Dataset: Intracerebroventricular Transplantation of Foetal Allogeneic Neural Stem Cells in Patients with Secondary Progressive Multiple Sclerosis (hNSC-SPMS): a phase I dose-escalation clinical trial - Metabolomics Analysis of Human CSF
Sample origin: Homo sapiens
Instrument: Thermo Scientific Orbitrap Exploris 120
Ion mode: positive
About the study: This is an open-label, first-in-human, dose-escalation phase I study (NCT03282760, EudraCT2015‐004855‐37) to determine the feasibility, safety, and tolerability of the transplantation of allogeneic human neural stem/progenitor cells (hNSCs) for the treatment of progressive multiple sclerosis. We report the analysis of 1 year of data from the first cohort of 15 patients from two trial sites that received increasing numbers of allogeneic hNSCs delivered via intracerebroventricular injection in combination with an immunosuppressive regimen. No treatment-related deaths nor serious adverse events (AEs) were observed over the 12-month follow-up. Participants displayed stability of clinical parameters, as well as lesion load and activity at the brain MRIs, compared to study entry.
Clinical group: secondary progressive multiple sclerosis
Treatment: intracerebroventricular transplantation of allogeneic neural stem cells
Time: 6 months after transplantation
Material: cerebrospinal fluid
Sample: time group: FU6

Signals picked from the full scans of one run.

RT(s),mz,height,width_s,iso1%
238,891.3139,1.4e5,2,-
238,522.1362,1.3e5,15,-
238,649.1247,6.3e4,10,-
238,168.9987,6.9e4,6,-
238,576.1062,5.1e4,10,-
239,112.5196,2.7e5,2,-
239,108.5177,9.4e4,5,-
239,271.9165,4.9e4,1,-
240,891.9133,5.7e4,3,-
240,890.7813,7.2e4,3,-
240,703.2150,5.2e4,3,-
240,954.9055,1.1e5,1,-
240,539.1468,7.3e4,7,-
240,955.0487,1.1e5,4,-
240,373.1047,7.2e4,5,-
240,596.1561,6.0e4,14,-
240,110.0088,5.6e4,10,-
240,953.7611,4.2e4,2,-
241,537.1666,5.4e4,9,-
241,285.2062,4.7e4,2,-
241,104.0084,4.2e4,2,-
241,113.5175,2.0e5,10,-
241,131.0220,7.6e4,4,-
241,191.0012,5.6e4,2,-
241,101.0117,5.3e4,2,-
241,340.2847,5.1e4,20,-
241,145.0353,2.6e5,28,-
241,99.5141,5.9e4,1,-
241,834.9173,6.4e4,2,-
241,955.5473,6.0e4,3,-
241,305.8993,4.0e4,1,-
242,786.6298,9.2e4,4,-
242,747.1524,4.0e4,4,-
242,107.5175,3.8e4,5,-
243,102.0096,1.4e5,18,-
243,80.0495,6.2e4,5,-
243,154.0443,4.7e4,2,-
243,467.1247,4.5e4,3,-
243,241.0743,4.7e4,15,-
243,200.0005,4.2e4,9,-
243,89.0109,5.9e4,6,-
243,113.5280,4.5e4,2,-
243,100.0395,3.8e4,3,-
244,93.0042,2.1e5,18,-
244,119.0295,8.1e4,5,-
244,98.9844,4.9e4,8,-
244,101.0111,4.2e4,5,-
244,141.9950,3.9e4,3,-
245,242.9825,4.3e4,13,-
245,201.9835,5.1e4,9,-
245,91.0087,4.2e4,11,-
245,430.0885,3.9e4,20,-
245,234.9566,5.4e4,4,-
245,120.5258,4.3e4,7,-
245,114.0216,3.8e4,3,-
246,83.0388,3.8e4,5,-
246,200.9911,3.8e4,4,-
247,94.0033,8.3e4,9,-
247,147.9705,4.8e4,12,-
247,343.2480,4.3e4,35,-
247,747.1525,3.9e4,50,-
248,227.9828,8.9e4,25,-
248,304.8917,5.5e4,14,-
249,113.5175,1.2e5,6,-
249,112.5197,1.2e5,1,-
249,173.9886,6.7e4,18,-
249,119.0295,5.0e4,7,-
249,200.9912,4.2e4,6,-
250,217.9985,5.1e4,13,-
250,197.9925,4.8e4,25,-
250,656.2267,3.8e4,14,-
250,104.5417,3.9e4,4,-
250,101.0116,4.0e4,2,-
251,75.0998,6.4e4,13,-
252,112.5197,9.1e4,2,-
253,120.5258,3.8e4,1,-
253,200.9912,4.4e4,10,-
254,172.9958,3.8e4,2,-
254,583.2082,4.1e4,45,-
257,112.5198,6.9e4,8,-
258,183.9883,5.0e4,3,-
259,83.0388,4.3e4,33,-
261,104.5417,3.9e4,9,-
261,102.5530,5.3e4,10,-
261,116.9621,5.0e4,20,-
262,100.5130,3.8e4,22,-
267,187.9595,4.0e4,4,-
267,99.0139,3.2e5,8,-
268,102.5094,4.8e4,4,-
271,270.9099,3.9e4,5,-
274,99.0138,2.8e5,1,-
274,110.5219,1.2e5,3,-
274,187.9582,3.9e4,11,-
274,109.5155,3.8e4,10,-
275,99.0138,2.8e5,1,-
275,90.0085,1.3e5,2,-
276,99.0138,2.4e5,2,-
277,110.5219,1.0e5,2,-
277,101.0107,4.1e4,24,-
279,99.0138,2.5e5,1,-
280,99.0138,2.4e5,2,-
281,291.3781,4.1e4,3,-
281,187.9596,4.1e4,11,-
283,110.5218,9.2e4,1,-
284,99.0139,2.4e5,4,-
284,90.0085,1.3e5,3,-
287,291.3780,4.5e4,4,-
288,110.5219,9.4e4,9,-
288,187.9595,4.3e4,7,-
288,90.0084,1.0e5,4,-
290,99.0139,2.2e5,4,-
291,90.0085,1.2e5,4,-
293,90.0084,9.0e4,1,-
294,99.0138,2.3e5,4,-
295,99.0139,2.0e5,4,-
295,110.5218,6.2e4,3,-
297,90.0085,1.2e5,4,-
299,90.0085,1.0e5,2,-
